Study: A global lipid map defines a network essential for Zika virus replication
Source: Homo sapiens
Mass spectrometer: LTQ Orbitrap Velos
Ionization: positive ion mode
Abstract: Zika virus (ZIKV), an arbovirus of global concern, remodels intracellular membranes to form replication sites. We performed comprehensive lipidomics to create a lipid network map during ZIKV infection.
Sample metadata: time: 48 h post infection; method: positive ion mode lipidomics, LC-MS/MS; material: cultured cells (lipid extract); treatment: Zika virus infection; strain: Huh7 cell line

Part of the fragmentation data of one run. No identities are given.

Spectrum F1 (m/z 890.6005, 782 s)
(510.3362 | 100)
(509.2573 | 94)
(488.3224 | 39)
(505.3922 | 37)
(487.3135 | 27)
(805.4106 | 24)
(847.0717 | 19)
(830.2430 | 16)
(832.4723 | 14)
(807.7545 | 14)
(803.6959 | 14)
(872.7416 | 12)
(489.2983 | 12)
(802.5602 | 12)

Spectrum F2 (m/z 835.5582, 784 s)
(219.1745 | 100)
(308.1241 | 65)
(364.1865 | 48)
(336.1919 | 25)
(163.1119 | 8)
(252.0609 | 7)
(179.1070 | 4)
(280.1281 | 3)
(184.0729 | 2)
(262.1185 | 1)
(235.1672 | 1)
(203.1417 | 1)
(294.1093 | 1)
(676.8755 | 1)

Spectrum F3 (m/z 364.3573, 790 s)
(282.2858 | 100)
(100.1154 | 95)
(247.2486 | 32)
(196.2040 | 23)
(265.2722 | 23)
(238.2706 | 17)
(280.2812 | 17)
(224.2666 | 16)
(308.3464 | 15)
(252.2269 | 10)
(210.2214 | 10)
(163.1553 | 10)
(182.1708 | 8)
(283.3211 | 8)

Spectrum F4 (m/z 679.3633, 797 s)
(662.4945 | 100)
(184.0765 | 98)
(661.6669 | 66)
(594.1398 | 45)
(596.6103 | 44)
(597.3186 | 43)
(619.1442 | 39)
(595.0103 | 26)
(621.1322 | 23)
(309.3200 | 15)
(660.7845 | 14)
(635.2769 | 13)
(644.5572 | 12)
(622.3782 | 12)

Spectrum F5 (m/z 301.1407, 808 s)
(301.1393 | 100)
(255.2980 | 21)
(283.2479 | 18)
(284.1586 | 17)
(156.0964 | 14)
(245.1049 | 11)
(105.1010 | 10)
(189.1272 | 9)
(169.0456 | 8)
(216.2281 | 7)
(135.1481 | 6)
(121.1157 | 6)
(170.9982 | 6)
(101.1336 | 5)

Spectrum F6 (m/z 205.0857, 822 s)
(205.0863 | 100)
(164.9208 | 47)
(162.1280 | 24)
(149.1313 | 21)
(154.9963 | 20)
(95.0021 | 19)
(93.9326 | 18)

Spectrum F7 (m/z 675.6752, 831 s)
(184.0733 | 100)
(195.0029 | 55)
(185.0772 | 24)
(481.4608 | 16)
(186.0775 | 12)
(338.3442 | 6)
(176.9920 | 4)
(361.7369 | 3)
(347.6861 | 3)
(597.3887 | 3)
(334.1707 | 3)
(440.9976 | 2)
(168.8109 | 2)
(359.4264 | 2)

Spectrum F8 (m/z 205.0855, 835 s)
(149.0875 | 100)
(163.1656 | 14)
(135.1535 | 14)
(121.1148 | 10)
(145.1120 | 7)
(81.0799 | 2)
(191.1193 | 1)

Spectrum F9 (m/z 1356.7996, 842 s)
(1334.9131 | 100)
(1271.6460 | 93)
(1300.9478 | 91)
(1326.4275 | 73)
(1338.7773 | 53)
(1101.0721 | 51)
(1312.5081 | 50)
(1275.4094 | 46)
(1258.0596 | 46)
(1232.1772 | 38)
(817.6128 | 35)
(1066.4209 | 29)
(1059.2020 | 29)
(1291.8928 | 28)

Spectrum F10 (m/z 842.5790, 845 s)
(783.4810 | 100)
(757.5572 | 82)
(824.4938 | 71)
(485.2147 | 68)
(463.1893 | 65)
(486.2162 | 43)
(784.4607 | 34)
(487.2486 | 32)
(755.4543 | 30)
(586.2098 | 29)
(540.0701 | 29)
(657.5222 | 27)
(782.3806 | 25)
(464.2855 | 23)

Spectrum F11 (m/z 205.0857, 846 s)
(164.9210 | 100)
(162.1280 | 51)
(178.9597 | 38)

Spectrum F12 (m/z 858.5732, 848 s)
(673.5243 | 100)
(773.4043 | 34)
(798.5174 | 32)
(771.4479 | 23)
(640.4610 | 22)
(822.5327 | 18)
(799.4670 | 17)
(784.6906 | 16)
(774.1091 | 13)
(847.3027 | 9)
(715.3549 | 9)
(598.6240 | 8)
(778.5180 | 8)
(518.2931 | 7)

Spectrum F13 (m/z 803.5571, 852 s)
(219.1744 | 100)
(220.1777 | 81)
(221.1808 | 19)

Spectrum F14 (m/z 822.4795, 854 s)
(766.5082 | 100)
(604.3539 | 51)
(548.3417 | 10)
(765.8875 | 5)
(763.6747 | 5)
(386.2418 | 4)
(518.2217 | 3)
(330.1566 | 2)
(762.7868 | 2)
(804.6849 | 1)
(737.3961 | 1)
(623.5792 | 1)
(754.2610 | 1)

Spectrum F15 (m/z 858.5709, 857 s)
(673.5392 | 100)
(640.3776 | 42)
(840.5957 | 28)
(598.3671 | 25)
(422.1726 | 15)
(771.6331 | 15)
(841.6450 | 13)
(778.6233 | 12)
(773.3586 | 11)
(604.1106 | 10)
(814.1823 | 9)
(639.2295 | 9)
(738.4352 | 9)
(714.0554 | 7)

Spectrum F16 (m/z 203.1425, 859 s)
(161.2092 | 100)
(143.0205 | 77)
(175.1546 | 22)
(162.0379 | 14)
(121.1633 | 11)
(157.0932 | 11)
(123.0858 | 7)
(133.1641 | 5)
(93.1316 | 4)
(135.1515 | 4)
(193.0831 | 4)

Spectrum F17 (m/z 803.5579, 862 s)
(219.1744 | 100)
(220.1778 | 81)
(221.1811 | 16)
(716.4337 | 14)
(184.0739 | 7)
(381.0805 | 2)
(533.7061 | 2)
(241.1164 | 2)
(758.0939 | 2)
(503.0327 | 2)
(521.1671 | 2)
(294.1739 | 2)
(426.8476 | 2)
(461.9963 | 2)

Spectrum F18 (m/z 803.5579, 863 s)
(219.1596 | 100)
(220.1493 | 75)
(786.5226 | 41)
(785.7710 | 17)
(221.1551 | 15)
(730.3619 | 10)
(716.4903 | 9)
(203.2233 | 5)
(204.2156 | 5)
(784.3743 | 4)
(729.4904 | 4)
(506.1839 | 3)
(561.5125 | 3)
(785.0573 | 2)

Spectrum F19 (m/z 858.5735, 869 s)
(673.5341 | 100)
(598.4504 | 25)
(596.5447 | 19)
(840.6482 | 13)
(597.4866 | 9)
(576.5786 | 8)
(528.0747 | 7)
(771.5417 | 7)
(836.2696 | 7)
(284.0109 | 6)
(282.9914 | 6)
(800.6106 | 6)
(361.1799 | 6)
(580.1979 | 5)

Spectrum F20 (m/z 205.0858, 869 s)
(164.9204 | 100)
(205.0892 | 99)
(162.1267 | 89)
(178.9602 | 46)
(151.1159 | 31)
(150.1853 | 25)

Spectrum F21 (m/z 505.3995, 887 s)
(505.4064 | 100)
(487.3676 | 72)
(351.3074 | 58)
(447.1350 | 33)
(488.3482 | 28)
(266.2688 | 26)
(496.7021 | 24)
(329.1645 | 11)
(445.2791 | 9)
(370.9499 | 8)
(441.7929 | 8)
(459.3788 | 8)
(421.2845 | 8)
(423.0319 | 7)

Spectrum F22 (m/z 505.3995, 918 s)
(487.5781 | 100)
(311.3192 | 29)
(250.2619 | 29)
(431.0472 | 22)
(470.2299 | 20)
(215.0974 | 18)
(447.1552 | 18)
(462.2971 | 17)
(351.3383 | 14)
(486.3821 | 12)
(367.4483 | 12)
(449.7038 | 12)
(409.2825 | 10)
(358.4380 | 10)

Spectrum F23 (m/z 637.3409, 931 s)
(431.1354 | 100)
(375.0497 | 43)
(367.1692 | 12)
(311.0882 | 5)
(353.1408 | 5)
(385.2514 | 4)
(337.2346 | 4)
(581.2626 | 4)
(417.1116 | 4)
(281.0574 | 3)
(319.0062 | 2)
(297.1051 | 2)
(315.0920 | 2)
(605.2888 | 2)

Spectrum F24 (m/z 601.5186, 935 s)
(601.5102 | 100)
(265.1779 | 43)
(319.2445 | 37)
(339.2657 | 35)
(263.1903 | 24)
(245.1871 | 14)
(527.5073 | 10)
(135.0585 | 9)
(247.2163 | 9)
(321.3564 | 9)
(149.0628 | 8)
(163.1457 | 7)
(545.5584 | 6)
(175.1058 | 5)

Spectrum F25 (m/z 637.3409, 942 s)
(431.1935 | 100)
(375.1030 | 42)
(637.3416 | 25)
(367.2023 | 13)
(353.2016 | 9)
(337.1833 | 5)
(297.2195 | 5)
(385.2492 | 5)
(581.3026 | 4)
(311.1774 | 4)
(417.2570 | 4)
(281.1986 | 3)
(319.0971 | 2)
(371.2289 | 2)

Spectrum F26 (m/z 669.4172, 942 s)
(308.1331 | 100)
(309.1446 | 44)
(362.3021 | 42)
(611.3826 | 34)
(651.3575 | 31)
(361.1895 | 28)
(571.5653 | 12)
(613.2501 | 9)
(652.5706 | 5)
(210.1744 | 4)
(549.6041 | 4)
(485.2961 | 3)
(587.0853 | 3)
(633.4829 | 3)

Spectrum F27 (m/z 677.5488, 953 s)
(184.0732 | 100)
(185.0769 | 29)
(186.0776 | 13)

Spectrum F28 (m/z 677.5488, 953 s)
(184.0521 | 100)
(185.0774 | 25)
(186.1163 | 12)
(659.6476 | 10)

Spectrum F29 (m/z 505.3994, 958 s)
(487.3290 | 100)
(496.7785 | 90)
(251.3040 | 30)
(250.3121 | 26)
(475.8224 | 23)
(497.4642 | 23)
(341.1216 | 18)
(434.4145 | 16)
(488.3521 | 16)
(360.0473 | 15)
(447.1565 | 14)
(403.4200 | 12)
(428.2367 | 11)
(431.4022 | 11)

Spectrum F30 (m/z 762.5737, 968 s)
(704.5497 | 100)
(577.5067 | 39)
(621.5699 | 14)
(576.5233 | 6)
(575.5986 | 6)
(703.6533 | 3)
(184.0948 | 2)
(718.8958 | 1)

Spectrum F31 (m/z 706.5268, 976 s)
(184.0733 | 100)
(185.0769 | 25)
(186.0776 | 10)
(124.9998 | 2)

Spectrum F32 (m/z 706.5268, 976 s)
(184.0402 | 100)
(185.0262 | 27)
(185.9987 | 10)
(565.4697 | 2)

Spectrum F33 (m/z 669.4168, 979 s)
(571.6019 | 100)
(611.3359 | 55)
(549.6548 | 23)
(545.4550 | 9)
(413.4587 | 3)
(651.5270 | 3)
(544.4506 | 3)
(611.9824 | 3)
(543.4877 | 2)
(617.2309 | 1)
(572.2296 | 1)
(613.5452 | 1)
(147.0137 | 1)
(626.3873 | 1)

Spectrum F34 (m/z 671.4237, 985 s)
(573.5631 | 100)
(572.4781 | 74)
(612.5192 | 65)
(613.5211 | 60)
(551.6743 | 24)
(653.6566 | 21)
(652.6393 | 15)
(611.3541 | 14)
(539.5025 | 14)
(571.5637 | 13)
(385.2724 | 9)
(550.6389 | 9)
(654.5322 | 9)
(642.1427 | 8)

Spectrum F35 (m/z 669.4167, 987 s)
(571.6161 | 100)
(611.5087 | 66)
(549.6011 | 16)
(613.3062 | 6)
(625.8585 | 4)
(545.3186 | 3)
(451.3633 | 2)
(511.0003 | 2)
(343.0396 | 2)
(415.4146 | 2)
(634.9092 | 1)

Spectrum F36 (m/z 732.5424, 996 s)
(184.0322 | 100)
(185.0266 | 32)
(186.0394 | 11)
(495.4279 | 1)

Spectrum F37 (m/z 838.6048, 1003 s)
(653.5676 | 100)
(780.5385 | 20)
(652.5916 | 14)
(753.6634 | 10)
(651.6151 | 9)
(514.5986 | 3)
(513.4413 | 2)
(820.5790 | 2)
(667.5770 | 2)

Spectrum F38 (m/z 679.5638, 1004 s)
(184.0732 | 100)
(185.0768 | 28)
(186.0776 | 12)
(124.9999 | 2)

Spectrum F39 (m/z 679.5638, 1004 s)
(184.0009 | 100)
(184.9910 | 33)
(185.9918 | 13)
(661.6362 | 6)
(660.6845 | 1)

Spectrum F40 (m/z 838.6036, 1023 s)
(653.5688 | 100)
(652.5931 | 14)
(651.5985 | 10)
(780.6578 | 7)
(697.5443 | 4)
(740.7137 | 1)

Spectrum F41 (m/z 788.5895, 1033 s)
(603.5263 | 100)
(647.4848 | 65)
(730.4935 | 59)
(731.1122 | 2)
(183.9970 | 1)

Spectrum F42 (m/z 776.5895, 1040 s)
(184.0732 | 100)
(429.1677 | 15)
(343.1921 | 11)
(577.5143 | 9)
(447.1806 | 7)
(525.6862 | 7)
(575.1769 | 7)
(591.5433 | 7)
(311.2455 | 7)
(568.0856 | 6)
(293.9011 | 6)
(534.4733 | 6)
(111.8991 | 5)

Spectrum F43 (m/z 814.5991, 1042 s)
(629.5996 | 100)
(628.6508 | 22)
(756.6159 | 14)
(627.6178 | 12)
(342.3763 | 1)

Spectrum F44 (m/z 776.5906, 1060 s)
(635.5578 | 100)
(718.5886 | 61)
(591.5968 | 26)
(184.0681 | 6)
(577.6020 | 5)
(733.5172 | 4)
(603.6920 | 2)
(550.4922 | 1)
(758.7439 | 1)
(776.5966 | 1)

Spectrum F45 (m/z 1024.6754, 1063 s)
(1006.7206 | 100)
(520.4799 | 46)
(862.6607 | 24)
(844.6261 | 14)
(538.6134 | 12)
(682.6739 | 10)
(700.6074 | 7)
(1007.5092 | 4)
(502.5091 | 4)
(452.0070 | 3)
(881.9888 | 3)
(380.0802 | 3)
(782.4266 | 2)
(965.5871 | 2)

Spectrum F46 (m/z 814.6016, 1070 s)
(629.5277 | 100)
(756.5336 | 35)
(628.6009 | 17)
(673.5128 | 13)
(627.5504 | 11)

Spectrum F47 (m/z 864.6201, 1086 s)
(806.6431 | 100)
(679.5967 | 59)
(846.6022 | 28)
(521.6038 | 7)
(522.4717 | 5)
(540.4611 | 3)
(684.7027 | 1)
(835.0289 | 1)
(808.1274 | 1)

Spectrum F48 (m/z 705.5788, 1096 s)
(184.0732 | 100)
(185.0768 | 25)
(186.0775 | 11)

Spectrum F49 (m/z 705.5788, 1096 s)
(184.0534 | 100)
(185.0407 | 35)
(687.6347 | 14)
(186.1214 | 13)
(687.0031 | 1)

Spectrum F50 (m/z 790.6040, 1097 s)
(732.5851 | 100)
(649.5449 | 37)
(605.5875 | 11)
(604.5766 | 2)
(603.6723 | 2)

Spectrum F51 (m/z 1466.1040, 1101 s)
(733.5886 | 100)
(732.5848 | 60)
(734.5715 | 50)
(747.6205 | 15)
(746.6394 | 9)
(748.5945 | 8)
(1407.0858 | 6)
(916.6497 | 5)
(917.6177 | 3)
(915.6354 | 3)
(1406.1335 | 1)
(818.8477 | 1)

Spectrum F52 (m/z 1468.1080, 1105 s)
(184.0732 | 100)
(185.0769 | 23)
(186.0774 | 12)
(124.9998 | 4)
(735.5676 | 2)
(733.5469 | 2)
(198.0891 | 2)
(734.5615 | 1)
(98.9838 | 1)
(187.0818 | 1)

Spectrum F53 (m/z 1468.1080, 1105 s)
(734.6251 | 100)
(733.6426 | 79)
(735.5918 | 71)
(732.5615 | 26)
(736.5962 | 24)
(748.5964 | 15)
(749.7291 | 12)
(1409.2233 | 10)
(747.6004 | 9)
(917.7520 | 6)
(918.7269 | 5)
(916.6511 | 4)
(750.6514 | 3)
(919.7399 | 3)

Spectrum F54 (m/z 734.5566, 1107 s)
(184.0721 | 100)
(185.0655 | 27)
(186.0711 | 11)

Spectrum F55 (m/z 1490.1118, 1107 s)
(758.5420 | 100)
(732.4951 | 96)
(772.5728 | 15)
(746.5035 | 14)
(1430.9579 | 6)
(941.5641 | 6)
(915.5476 | 5)
(817.6903 | 1)
(843.7391 | 1)
(882.6283 | 1)

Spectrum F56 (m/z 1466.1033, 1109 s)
(733.6107 | 100)
(732.6255 | 54)
(734.6141 | 52)
(747.5950 | 13)
(748.6871 | 10)
(746.6295 | 8)
(916.7332 | 7)
(1407.0966 | 5)
(917.6790 | 4)
(915.8132 | 3)
(818.8662 | 2)

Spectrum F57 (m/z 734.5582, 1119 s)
(184.0152 | 100)
(185.0119 | 27)
(186.1172 | 11)

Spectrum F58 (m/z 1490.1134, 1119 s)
(758.5168 | 100)
(732.4879 | 91)
(772.5632 | 13)
(746.5200 | 12)
(941.5100 | 6)
(1430.9591 | 5)
(915.6368 | 5)
(817.6541 | 2)
(843.5706 | 1)

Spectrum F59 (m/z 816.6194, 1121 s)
(631.5594 | 100)
(758.5781 | 50)
(675.5200 | 27)
(630.6263 | 20)
(629.5284 | 12)
(757.5692 | 3)
(476.3666 | 2)
(756.5792 | 2)
(479.4006 | 2)
(478.2929 | 2)
(816.6253 | 1)
(628.8209 | 1)
(773.9239 | 1)
(342.3872 | 1)

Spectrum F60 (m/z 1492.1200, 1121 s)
(759.5525 | 100)
(733.5651 | 81)
(732.5422 | 59)
(758.5681 | 57)
(760.5489 | 57)
(734.5419 | 46)
(773.6105 | 13)
(747.5554 | 12)
(1433.0411 | 11)
(746.5824 | 8)
(748.6471 | 7)
(774.6937 | 7)
(772.5950 | 6)
(916.6187 | 6)

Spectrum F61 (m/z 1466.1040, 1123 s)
(733.6376 | 100)
(732.6593 | 64)
(734.6189 | 51)
(747.6517 | 15)
(746.6510 | 9)
(748.6265 | 8)
(916.7111 | 6)
(1407.2079 | 5)
(917.7267 | 5)
(915.6783 | 3)
(818.7152 | 1)
(735.2802 | 1)
(857.5743 | 1)

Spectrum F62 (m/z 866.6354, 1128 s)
(808.6779 | 100)
(681.6432 | 20)
(542.5984 | 15)
(541.6083 | 9)
(540.5921 | 9)
(704.6379 | 3)
(807.7324 | 2)
(781.5771 | 2)
(702.6928 | 2)
(725.6774 | 1)
(679.8190 | 1)
(768.8173 | 1)
(524.6590 | 1)
(733.5564 | 1)

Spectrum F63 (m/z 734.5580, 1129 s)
(184.0512 | 100)
(185.0556 | 28)
(186.0597 | 11)

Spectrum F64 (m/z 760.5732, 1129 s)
(184.0738 | 100)
(185.0626 | 30)
(186.0453 | 10)

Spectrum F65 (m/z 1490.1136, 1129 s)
(758.5458 | 100)
(732.5133 | 89)
(772.5483 | 14)
(746.5309 | 13)
(1431.1005 | 7)
(941.5405 | 6)
(915.6283 | 5)
(843.6548 | 1)
(817.6670 | 1)
(733.1639 | 1)

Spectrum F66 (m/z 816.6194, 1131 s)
(758.6149 | 100)
(675.6332 | 71)
(631.6725 | 41)
(630.7263 | 9)
(757.9468 | 6)
(629.6813 | 5)
(773.4720 | 3)

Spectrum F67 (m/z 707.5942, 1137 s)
(184.0733 | 100)
(185.0769 | 27)
(186.0776 | 11)
(124.9998 | 2)

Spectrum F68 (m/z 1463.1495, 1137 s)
(758.5749 | 100)
(941.6406 | 93)
(705.5887 | 60)
(772.6023 | 10)
(719.6223 | 4)
(888.6045 | 2)
(861.6527 | 2)
(1404.1589 | 1)
(882.6930 | 1)

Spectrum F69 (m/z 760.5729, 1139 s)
(184.0117 | 100)
(185.0074 | 26)
(185.9898 | 11)

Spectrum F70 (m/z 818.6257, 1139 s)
(760.6284 | 100)
(759.4353 | 79)
(677.6286 | 43)
(633.7230 | 17)
(635.5536 | 12)
(780.6108 | 8)
(632.5909 | 7)
(676.6723 | 6)
(649.4771 | 4)
(631.6348 | 4)
(564.2736 | 3)
(775.0641 | 3)
(675.7476 | 2)
(788.4727 | 2)

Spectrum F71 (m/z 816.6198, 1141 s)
(758.6730 | 100)
(675.5864 | 36)
(631.6702 | 25)
(630.6488 | 2)
(629.5188 | 2)
(184.1047 | 1)

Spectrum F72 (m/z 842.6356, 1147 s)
(784.5809 | 100)
(657.6044 | 37)
(783.4783 | 22)
(701.5498 | 10)
(656.6241 | 7)
(655.6906 | 6)
(659.5790 | 4)
(741.3333 | 2)
(782.4376 | 1)

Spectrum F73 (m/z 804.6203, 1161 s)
(184.0732 | 100)
(457.2029 | 66)
(343.1945 | 41)
(475.2122 | 35)
(663.5266 | 11)
(621.4830 | 10)
(514.0161 | 9)
(728.1381 | 7)
(179.9812 | 7)
(317.1564 | 6)
(736.9614 | 6)
(135.1620 | 6)
(625.0551 | 6)
(119.8898 | 5)

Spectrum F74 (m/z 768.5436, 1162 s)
(146.9819 | 100)
(585.4849 | 65)
(563.5035 | 48)
(627.5255 | 20)
(709.4780 | 18)
(184.0734 | 13)
(340.2924 | 10)
(768.5510 | 7)
(339.2891 | 6)
(341.2952 | 5)
(95.0853 | 4)
(121.1011 | 3)
(109.1010 | 3)
(626.5203 | 2)

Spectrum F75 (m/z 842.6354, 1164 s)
(701.5963 | 100)
(784.7070 | 60)
(657.6412 | 36)
(656.7281 | 5)
(655.7317 | 3)
(783.6428 | 2)
(702.2054 | 2)
(755.6113 | 1)
(658.2589 | 1)

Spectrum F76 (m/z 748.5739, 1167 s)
(184.0733 | 100)
(185.0769 | 26)
(186.0777 | 10)
(124.9998 | 2)

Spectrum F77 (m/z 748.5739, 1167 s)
(184.0296 | 100)
(185.0191 | 27)
(186.0018 | 11)
(624.4961 | 6)

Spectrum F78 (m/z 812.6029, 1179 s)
(183.9980 | 100)
(184.9968 | 17)
(627.5134 | 10)
(207.9327 | 7)
(725.4495 | 6)
(605.5114 | 5)
(186.0152 | 5)
(714.5811 | 5)
(754.5812 | 2)
(523.4456 | 1)
(753.6561 | 1)

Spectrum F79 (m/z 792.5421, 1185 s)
(184.0733 | 100)
(651.5344 | 20)
(365.3052 | 14)
(264.2684 | 5)
(95.0853 | 3)
(203.1794 | 3)
(607.5576 | 2)
(119.0854 | 2)
(109.1011 | 2)
(330.2793 | 2)
(124.9998 | 2)
(121.1012 | 2)
(133.1012 | 2)
(105.0697 | 1)

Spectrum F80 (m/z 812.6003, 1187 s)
(184.0733 | 100)
(185.0770 | 21)
(207.9981 | 18)
(186.0776 | 6)
(605.5499 | 5)
(627.5315 | 3)
(812.6102 | 1)
(124.9997 | 1)
(120.9657 | 1)

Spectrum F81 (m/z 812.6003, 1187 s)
(627.5636 | 100)
(184.0399 | 46)
(754.5509 | 17)
(208.0889 | 16)
(725.4630 | 15)
(185.0497 | 15)
(605.5526 | 12)
(714.6801 | 6)
(812.6022 | 5)
(753.7824 | 3)
(186.1468 | 3)
(726.4912 | 3)
(768.8568 | 2)
(794.7481 | 2)

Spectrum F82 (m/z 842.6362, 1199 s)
(657.6133 | 100)
(784.6213 | 67)
(656.7644 | 11)
(783.5722 | 10)
(701.5251 | 10)
(655.6345 | 3)
(799.5408 | 3)
(755.4210 | 2)
(478.3715 | 2)
(782.6126 | 1)
(700.7795 | 1)
(311.3688 | 1)

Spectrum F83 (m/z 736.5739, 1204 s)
(184.0733 | 100)
(185.0769 | 26)
(186.0776 | 10)
(124.9997 | 2)

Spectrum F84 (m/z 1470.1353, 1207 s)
(735.5742 | 100)
(734.5508 | 62)
(736.5645 | 54)
(749.6091 | 15)
(748.5828 | 9)
(750.6628 | 8)
(918.6304 | 6)
(1411.0876 | 5)
(919.7092 | 3)
(917.6917 | 3)
(821.7290 | 1)
(820.7784 | 1)
(819.8287 | 1)

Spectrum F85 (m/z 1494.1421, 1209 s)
(760.5657 | 100)
(734.5375 | 91)
(774.5809 | 15)
(748.5717 | 14)
(943.5997 | 7)
(917.5798 | 6)
(1435.1251 | 6)
(845.6525 | 1)
(819.6528 | 1)

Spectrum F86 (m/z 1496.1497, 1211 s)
(761.6426 | 100)
(735.6235 | 91)
(734.6622 | 65)
(760.5980 | 58)
(762.6287 | 52)
(736.6191 | 44)
(775.6711 | 15)
(749.6505 | 14)
(1437.2833 | 8)
(774.6711 | 8)
(748.6348 | 7)
(918.6881 | 7)
(776.6439 | 7)
(944.7438 | 6)

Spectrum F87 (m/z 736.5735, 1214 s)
(184.0734 | 100)
(185.0771 | 25)
(186.0777 | 11)
(124.9999 | 2)

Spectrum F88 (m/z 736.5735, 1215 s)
(184.0343 | 100)
(185.0109 | 30)
(186.0356 | 12)
(497.3528 | 2)

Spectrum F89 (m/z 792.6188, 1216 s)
(651.5518 | 100)
(734.6144 | 42)
(607.5862 | 22)
(184.0712 | 9)
(606.6015 | 4)
(605.5125 | 2)
(733.6742 | 2)
(612.5082 | 1)
(478.4099 | 1)
(664.9376 | 1)
(664.1591 | 1)

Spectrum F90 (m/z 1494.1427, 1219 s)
(760.5480 | 100)
(734.5407 | 94)
(774.5823 | 17)
(748.5425 | 12)
(943.5920 | 6)
(1435.0721 | 6)
(917.7407 | 4)
(761.4890 | 3)
(945.5619 | 3)
(819.7056 | 2)
(762.6212 | 1)
(944.6534 | 1)
(946.7346 | 1)
(917.1229 | 1)

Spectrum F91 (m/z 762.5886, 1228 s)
(184.0515 | 100)
(185.0679 | 28)
(186.0763 | 10)
